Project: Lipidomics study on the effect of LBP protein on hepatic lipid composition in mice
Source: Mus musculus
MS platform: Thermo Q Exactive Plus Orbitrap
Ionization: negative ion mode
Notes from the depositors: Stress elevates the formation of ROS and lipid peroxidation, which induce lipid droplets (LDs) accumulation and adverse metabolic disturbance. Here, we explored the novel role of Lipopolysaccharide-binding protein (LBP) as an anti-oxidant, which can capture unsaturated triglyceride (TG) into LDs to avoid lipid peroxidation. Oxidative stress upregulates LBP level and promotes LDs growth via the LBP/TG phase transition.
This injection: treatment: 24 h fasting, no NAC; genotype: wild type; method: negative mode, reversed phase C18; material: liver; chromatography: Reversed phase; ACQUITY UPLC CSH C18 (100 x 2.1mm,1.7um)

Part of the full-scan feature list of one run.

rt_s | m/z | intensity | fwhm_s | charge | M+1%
874 | 835.5328 | 8.9e4 | 38 | - | -
875 | 722.6670 | 1.1e5 | 7 | - | -
878 | 776.6389 | 6.5e5 | 7 | 1 | 51
878 | 1419.9336 | 3.2e5 | 18 | 1 | 81
880 | 701.6236 | 3.8e5 | 6 | 1 | 20
881 | 713.6415 | 1.2e6 | 6 | 1 | 46
881 | 810.6287 | 5.7e5 | 8 | 1 | 57
881 | 764.6386 | 4.5e5 | 7 | 1 | 48
881 | 666.6416 | 3.9e5 | 7 | 1 | 45
881 | 1467.9298 | 3.7e5 | 16 | 1 | 92
881 | 735.6628 | 1.3e5 | 6 | - | -
881 | 1535.9184 | 1.2e5 | 18 | 1 | 99
881 | 650.6458 | 1.1e5 | 6 | - | -
881 | 778.5598 | 8.5e4 | 11 | 1 | 40
882 | 682.5919 | 8.8e4 | 29 | - | -
884 | 740.6781 | 2.5e5 | 7 | 1 | 56
884 | 730.6495 | 9.1e4 | 6 | - | -
885 | 1109.8031 | 1.2e5 | 6 | - | -
887 | 1032.8015 | 2.0e5 | 6 | 1 | 69
887 | 892.7407 | 1.2e5 | 6 | 1 | 65
887 | 1585.9349 | 1.1e5 | 11 | 1 | 84
888 | 776.6391 | 9.9e5 | 6 | 1 | 46
888 | 1517.9468 | 3.7e5 | 11 | 1 | 96
888 | 747.6618 | 1.9e5 | 6 | 1 | 65
888 | 662.6454 | 1.8e5 | 6 | 1 | 54
888 | 742.5727 | 1.2e5 | 6 | 1 | 38
888 | 802.6586 | 9.7e4 | 6 | - | -
888 | 820.6342 | 8.8e4 | 6 | - | -
888 | 747.4785 | 8.7e4 | 7 | 2 | 84
889 | 918.7168 | 1.0e5 | 7 | 1 | 56
891 | 1433.9502 | 1.5e5 | 13 | 1 | 97
892 | 985.7973 | 1.1e5 | 6 | 1 | 52
895 | 299.9189 | 1.8e5 | 47 | 1 | 12
896 | 1520.9638 | 1.1e5 | 8 | 1 | 135
896 | 1369.9181 | 1.1e5 | 14 | 1 | 71
898 | 1395.9336 | 1.2e6 | 10 | 1 | 85
898 | 1497.9740 | 1.1e6 | 20 | - | -
898 | 1493.9462 | 3.6e5 | 7 | 1 | 91
898 | 390.8702 | 3.0e5 | 11 | - | -
898 | 232.9308 | 2.2e5 | 16 | 1 | 18
898 | 1417.9162 | 1.7e5 | 9 | 1 | 76
898 | 735.4789 | 1.3e5 | 6 | 1 | 39
898 | 1188.7538 | 1.0e5 | 64 | - | -
899 | 1443.9321 | 1.2e6 | 7 | 1 | 80
899 | 1511.9184 | 2.0e5 | 6 | 1 | 83
901 | 355.4872 | 1.5e5 | 8 | 2 | 40
901 | 355.7382 | 1.2e5 | 10 | - | -
901 | 1013.7795 | 9.4e4 | 6 | 1 | 59
902 | 301.2177 | 1.1e5 | 7 | - | -
904 | 710.4715 | 2.1e5 | 14 | 2 | 110
905 | 361.9907 | 8.2e5 | 12 | 2 | 43
905 | 680.6566 | 7.6e5 | 5 | 1 | 44
905 | 362.2416 | 7.1e5 | 12 | - | -
905 | 710.6668 | 4.2e5 | 5 | 1 | 35
905 | 362.0053 | 3.0e5 | 11 | 2 | 42
905 | 362.2560 | 2.6e5 | 11 | - | -
905 | 1185.8364 | 1.9e5 | 4 | 2 | 109
905 | 1448.2394 | 1.2e5 | 14 | 2 | 250
905 | 362.7433 | 1.2e5 | 11 | - | -
906 | 1447.7498 | 3.9e5 | 12 | 1 | 79
906 | 301.2244 | 2.9e5 | 7 | - | -
906 | 1447.6894 | 1.8e5 | 11 | 2 | 232
906 | 818.7252 | 1.1e5 | 7 | - | -
908 | 1447.7913 | 2.2e5 | 12 | 1 | 75
908 | 824.7360 | 2.0e5 | 8 | 1 | 60
908 | 1210.8484 | 1.2e5 | 5 | 2 | 189
908 | 1485.9172 | 1.1e5 | 21 | 1 | 101
908 | 1160.8341 | 1.0e5 | 12 | 2 | 171
908 | 831.4586 | 9.3e4 | 18 | 1 | 45
909 | 1187.3489 | 9.3e4 | 10 | - | -
912 | 844.7402 | 9.8e5 | 6 | 1 | 57
913 | 1498.9823 | 8.1e5 | 15 | - | -
913 | 736.4867 | 4.2e5 | 7 | 2 | 91
915 | 1409.9454 | 1.3e5 | 11 | 1 | 78
916 | 1537.9359 | 1.6e5 | 24 | 1 | 98
916 | 1523.9919 | 1.4e5 | 15 | 1 | 118
916 | 726.6449 | 9.2e4 | 6 | - | -
918 | 1435.9664 | 5.4e5 | 11 | 1 | 84
920 | 1461.9801 | 9.7e4 | 14 | 1 | 104
922 | 1499.9919 | 6.0e5 | 32 | 1 | 80
922 | 1173.8374 | 1.7e5 | 7 | 2 | 144
922 | 1211.8529 | 1.6e5 | 4 | 2 | 142
922 | 838.7520 | 8.5e4 | 8 | 1 | 75
923 | 1198.8477 | 3.0e5 | 4 | 2 | 139
923 | 1075.8200 | 1.3e5 | 5 | 1 | 77
924 | 1397.9489 | 6.6e5 | 11 | 1 | 79
924 | 724.6826 | 1.5e5 | 6 | 1 | 43
926 | 1148.8338 | 9.8e4 | 6 | 2 | 152
927 | 1472.9646 | 1.3e6 | 21 | - | -
927 | 1149.8394 | 4.0e5 | 6 | 2 | 110
927 | 301.2239 | 1.8e5 | 25 | - | -
929 | 362.4944 | 3.8e5 | 14 | 2 | 38
929 | 362.7454 | 3.3e5 | 13 | - | -
929 | 1449.7636 | 1.8e5 | 13 | 1 | 83
929 | 1451.1978 | 1.6e5 | 14 | - | -
929 | 362.5091 | 1.4e5 | 14 | 2 | 44
929 | 362.7599 | 1.1e5 | 14 | 2 | 25
930 | 1162.8465 | 5.5e5 | 7 | 2 | 125
930 | 846.7561 | 1.9e5 | 5 | 1 | 58
930 | 1161.8358 | 1.5e5 | 8 | 2 | 130
930 | 1013.8287 | 8.5e4 | 5 | 1 | 60
931 | 737.4946 | 9.6e5 | 8 | 2 | 81
931 | 1174.8473 | 3.1e5 | 10 | 2 | 112
931 | 711.4790 | 2.8e5 | 15 | 2 | 97
933 | 1187.8538 | 1.5e6 | 5 | 2 | 129
933 | 1200.8618 | 4.5e5 | 8 | 2 | 126
933 | 1186.8464 | 3.2e5 | 8 | 2 | 143
933 | 738.9998 | 1.4e5 | 10 | - | -
933 | 1651.2265 | 1.2e5 | 5 | 2 | 109
933 | 1627.2216 | 1.1e5 | 8 | - | -
937 | 1200.3555 | 2.1e5 | 7 | - | -
938 | 820.7409 | 5.5e5 | 6 | 1 | 52
938 | 1502.0083 | 3.3e5 | 18 | 1 | 89
938 | 1437.9787 | 2.5e5 | 14 | 1 | 80
938 | 1212.8592 | 1.2e5 | 10 | 2 | 176
940 | 846.7560 | 4.8e5 | 5 | 1 | 55
940 | 1411.9673 | 8.9e4 | 13 | 1 | 103
941 | 1463.9969 | 2.7e5 | 14 | 1 | 89
944 | 711.9810 | 1.9e5 | 18 | - | -
944 | 750.5014 | 1.2e5 | 8 | 2 | 53
945 | 1175.8538 | 6.0e5 | 7 | 2 | 119
945 | 1188.8612 | 4.9e5 | 11 | 2 | 105
945 | 1174.8477 | 1.9e5 | 8 | - | -
945 | 872.7711 | 1.0e5 | 8 | 1 | 67
945 | 1077.8350 | 1.0e5 | 10 | 1 | 67
947 | 1051.8197 | 1.9e5 | 6 | 1 | 70
948 | 1214.3730 | 1.4e5 | 8 | 2 | 127
949 | 1399.9644 | 4.5e5 | 10 | 1 | 86
949 | 1201.3636 | 2.5e5 | 7 | 2 | 133
949 | 1103.8507 | 2.0e5 | 4 | 1 | 71
949 | 1187.3509 | 8.5e4 | 8 | - | -
951 | 1150.8464 | 2.1e5 | 8 | 2 | 76
951 | 899.7146 | 2.0e5 | 5 | 1 | 50
951 | 1504.0236 | 1.7e5 | 22 | - | -
952 | 301.2206 | 1.2e5 | 14 | - | -
954 | 712.4868 | 5.7e5 | 12 | 2 | 84
954 | 1177.8666 | 5.6e5 | 18 | 2 | 94
954 | 1162.8472 | 2.7e5 | 5 | 2 | 163
954 | 923.7360 | 2.6e5 | 4 | 1 | 62
954 | 699.4782 | 1.0e5 | 12 | 2 | 84
955 | 738.5026 | 1.1e6 | 11 | 2 | 89
955 | 723.4793 | 9.7e5 | 21 | 2 | 88
955 | 751.5103 | 1.3e5 | 8 | 2 | 84
955 | 404.9221 | 9.0e4 | 53 | - | -
956 | 859.6902 | 1.9e5 | 7 | 1 | 54
956 | 857.6755 | 1.6e5 | 7 | 1 | 67
956 | 831.6602 | 1.6e5 | 6 | 1 | 49
958 | 232.9309 | 5.7e5 | 53 | - | -
958 | 1189.8686 | 5.6e5 | 8 | 2 | 108
958 | 362.8753 | 4.7e5 | 61 | 1 | 24
958 | 229.9369 | 2.8e5 | 54 | - | -
958 | 973.7517 | 1.4e5 | 7 | 1 | 64
958 | 947.7355 | 1.2e5 | 6 | - | -
958 | 1204.3846 | 1.0e5 | 19 | - | -
958 | 1174.8468 | 9.0e4 | 7 | 2 | 120
959 | 390.8703 | 5.4e5 | 57 | 1 | 27
959 | 1203.8814 | 1.8e5 | 14 | - | -
959 | 233.9296 | 1.5e5 | 57 | - | -
959 | 1187.8532 | 1.3e5 | 8 | 2 | 139
961 | 849.6979 | 1.6e5 | 5 | - | -
961 | 1119.9050 | 1.3e5 | 8 | 1 | 76
962 | 1466.0120 | 8.7e4 | 13 | 1 | 94
963 | 1093.8904 | 1.4e5 | 11 | 1 | 59
963 | 1505.0281 | 1.4e5 | 19 | - | -
963 | 1469.9460 | 1.3e5 | 10 | 1 | 87
966 | 1427.9951 | 1.3e6 | 12 | 1 | 79
966 | 1401.9795 | 5.8e5 | 12 | 1 | 91
966 | 848.7721 | 1.9e5 | 7 | - | -
966 | 233.9355 | 9.8e4 | 53 | - | -
968 | 1191.3775 | 3.1e5 | 17 | 2 | 81
968 | 700.4867 | 1.9e5 | 15 | 2 | 72
969 | 713.4945 | 4.1e5 | 18 | 2 | 93
969 | 1178.8753 | 3.6e5 | 8 | 2 | 98
969 | 1166.3715 | 3.4e5 | 13 | 2 | 71
969 | 1079.8500 | 2.3e5 | 7 | 1 | 75
969 | 1153.3643 | 1.9e5 | 13 | - | -
969 | 949.7511 | 1.3e5 | 6 | 1 | 61
969 | 1204.8907 | 1.0e5 | 10 | 1 | 43
970 | 952.8347 | 4.8e5 | 5 | 1 | 66
970 | 1481.0279 | 3.4e5 | 11 | 1 | 39
970 | 1456.0168 | 3.3e5 | 11 | 1 | 37
970 | 900.8034 | 1.6e5 | 5 | 1 | 52
972 | 926.8193 | 1.3e5 | 8 | 1 | 61
972 | 1192.8869 | 1.1e5 | 10 | - | -
973 | 740.0112 | 1.4e5 | 20 | 1 | 29
974 | 1153.8679 | 2.3e5 | 13 | 2 | 90
974 | 899.7356 | 2.1e5 | 6 | 1 | 56
974 | 1167.3773 | 1.6e5 | 20 | - | -
974 | 1151.3493 | 9.3e4 | 7 | 2 | 154
976 | 925.7515 | 4.3e5 | 6 | 1 | 62
979 | 1002.8507 | 1.7e5 | 6 | 1 | 72
980 | 1095.9058 | 4.0e5 | 8 | 1 | 73
980 | 1121.9214 | 2.4e5 | 10 | 1 | 76
980 | 976.8350 | 1.8e5 | 4 | 1 | 78
981 | 1069.8904 | 4.9e5 | 6 | 1 | 64
981 | 221.9024 | 8.7e4 | 39 | - | -
983 | 701.4943 | 1.7e5 | 18 | 2 | 84
983 | 1474.9826 | 1.0e5 | 16 | - | -
983 | 972.8608 | 9.8e4 | 6 | 1 | 73
984 | 1403.9947 | 5.5e5 | 14 | 1 | 79
